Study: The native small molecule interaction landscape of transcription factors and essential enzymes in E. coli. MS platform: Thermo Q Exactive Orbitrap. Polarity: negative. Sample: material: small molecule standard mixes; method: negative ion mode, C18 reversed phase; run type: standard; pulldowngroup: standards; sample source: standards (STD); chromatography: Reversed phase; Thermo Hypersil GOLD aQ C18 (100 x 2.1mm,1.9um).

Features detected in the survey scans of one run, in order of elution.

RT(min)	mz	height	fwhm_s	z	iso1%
0.37	195.810	2.0e4	20	-	-
0.37	199.804	1.5e4	12	-	-
0.37	280.896	1.5e4	6	-	-
0.37	416.895	1.2e4	4	-	-
0.37	252.960	1.2e4	4	-	-
0.37	282.929	8.3e3	8	-	-
0.37	223.839	8.3e3	21	-	-
0.37	336.905	7.9e3	19	-	-
0.37	282.892	7.3e3	10	-	-
0.37	189.857	7.2e3	6	-	-
0.37	164.838	5.9e3	11	-	-
0.39	268.946	4.2e4	7	-	-
0.39	508.854	2.3e4	6	-	-
0.39	300.919	2.2e4	4	-	-
0.39	352.883	1.9e4	7	-	-
0.39	432.872	1.8e4	6	-	-
0.39	410.853	1.7e4	13	-	-
0.39	462.848	1.7e4	4	-	-
0.39	592.806	1.4e4	6	-	-
0.39	152.877	1.3e4	4	-	-
0.39	362.918	1.3e4	4	-	-
0.39	398.904	1.2e4	6	-	-
0.39	150.880	1.1e4	4	-	-
0.39	160.871	1.0e4	4	-	-
0.39	263.852	9.2e3	20	-	-
0.39	302.915	6.9e3	17	-	-
0.39	242.887	6.3e3	7	-	-
0.41	328.914	3.8e4	7	-	-
0.41	442.894	1.9e4	6	-	-
0.41	214.948	1.2e4	8	-	-
0.41	338.901	7.7e3	19	-	-
0.43	458.871	4.0e4	8	-	-
0.43	312.936	1.5e4	6	-	-
0.44	500.848	4.9e4	41	-	-
0.44	542.805	3.4e4	8	-	-
0.44	510.834	2.6e4	4	-	-
0.44	376.918	2.2e4	5	-	-
0.44	684.730	1.5e4	3	-	-
0.46	534.819	5.9e4	7	-	-
0.46	526.830	5.6e4	13	-	-
